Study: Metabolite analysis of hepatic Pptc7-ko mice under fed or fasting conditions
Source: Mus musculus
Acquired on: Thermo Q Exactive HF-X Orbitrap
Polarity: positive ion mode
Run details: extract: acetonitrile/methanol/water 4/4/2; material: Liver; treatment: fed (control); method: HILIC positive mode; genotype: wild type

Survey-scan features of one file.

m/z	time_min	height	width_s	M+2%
228.098	5.78	1.1e6	24	-
356.254	5.78	2.6e5	17	-
192.159	5.81	1.7e6	35	-
141.913	5.82	3.3e5	204	-
98.072	5.84	6.8e5	3	-
104.993	5.87	2.8e6	7	-
498.288	5.91	2.5e6	73	-
200.164	5.91	2.1e6	17	-
708.512	5.91	1.5e6	142	-
776.557	5.91	2.9e5	19	-
561.266	5.91	4.1e5	87	-
608.394	5.91	3.2e5	57	-
374.363	5.94	5.2e5	22	-
517.302	5.94	4.9e5	61	-
81.045	5.96	1.4e6	3	-
499.292	5.96	7.9e5	74	-
98.072	5.96	7.5e5	3	-
516.299	5.97	1.6e6	74	-
71.061	5.98	7.5e5	261	-
752.560	6.00	3.9e5	24	-
750.542	6.00	3.7e5	25	-
192.030	6.02	2.9e5	15	-
170.048	6.03	1.6e6	15	-
81.045	6.05	1.2e6	5	-
98.072	6.05	6.4e5	4	-
113.071	6.05	5.6e5	5	-
104.993	6.07	2.7e6	8	-
262.238	6.07	4.3e5	22	-
194.085	6.09	8.9e5	50	-
748.527	6.09	8.8e5	28	-
138.103	6.09	5.8e5	74	-
174.185	6.13	1.7e6	19	-
607.391	6.13	6.4e5	127	-
666.463	6.13	6.1e5	123	-
749.531	6.13	4.7e5	24	-
104.107	6.15	1.7e6	45	-
81.045	6.15	1.4e6	6	-
90.055	6.15	2.6e5	18	-
104.993	6.16	2.8e6	8	-
167.129	6.18	3.2e5	62	-
98.072	6.20	9.2e5	6	-
161.128	6.20	2.9e5	32	-
724.528	6.21	9.3e5	24	-
270.243	6.21	6.2e5	163	-
346.331	6.22	1.1e6	24	-
725.532	6.26	4.5e5	23	-
104.993	6.27	2.8e6	6	-
289.257	6.27	6.7e5	52	-
148.060	6.27	6.0e5	187	-
448.415	6.27	3.5e5	15	-
347.335	6.27	2.9e5	16	-
81.045	6.30	1.3e6	5	-
194.154	6.30	4.9e5	17	-
171.149	6.31	1.9e6	31	-
460.269	6.31	5.4e5	143	-
680.480	6.34	3.0e6	167	-
415.211	6.34	2.9e6	176	-
812.519	6.34	1.5e6	31	-
814.535	6.34	1.1e6	22	-
307.147	6.34	7.4e5	17	-
432.383	6.34	5.9e5	17	-
649.519	6.34	4.7e5	22	-
651.535	6.34	3.8e5	22	-
132.048	6.35	6.9e5	13	-
204.187	6.35	3.0e5	21	-
79.990	6.38	2.3e6	13	-
123.941	6.38	1.4e6	52	-
95.061	6.38	3.0e5	228	-
102.092	6.39	1.2e6	42	-
332.316	6.39	7.6e5	15	-
106.087	6.39	2.6e5	123	-
625.518	6.41	5.3e5	27	-
815.539	6.42	5.6e5	25	-
795.568	6.42	4.6e5	24	-
830.507	6.42	2.8e5	11	-
98.072	6.44	9.9e5	6	-
104.107	6.46	1.7e6	11	-
188.164	6.46	1.3e6	26	-
804.487	6.46	2.5e5	19	-
793.557	6.47	3.5e6	22	-
261.163	6.47	1.7e6	18	-
788.519	6.48	2.2e6	27	-
79.990	6.48	1.7e6	8	-
682.486	6.48	4.0e5	102	-
626.521	6.49	2.8e5	20	-
132.048	6.50	1.3e6	9	-
810.504	6.50	2.8e5	28	-
156.084	6.51	2.6e5	26	-
172.079	6.55	3.3e6	14	5
218.139	6.55	3.1e6	17	-
98.072	6.56	9.6e5	7	-
104.107	6.57	1.7e6	7	-
433.241	6.57	2.7e5	124	-
162.149	6.58	5.1e5	23	-
802.477	6.59	8.5e5	16	-
284.099	6.59	5.3e5	42	-
247.094	6.59	2.9e5	40	-
809.491	6.59	2.7e5	16	-
623.503	6.60	2.2e6	14	-
722.509	6.61	8.5e5	116	-
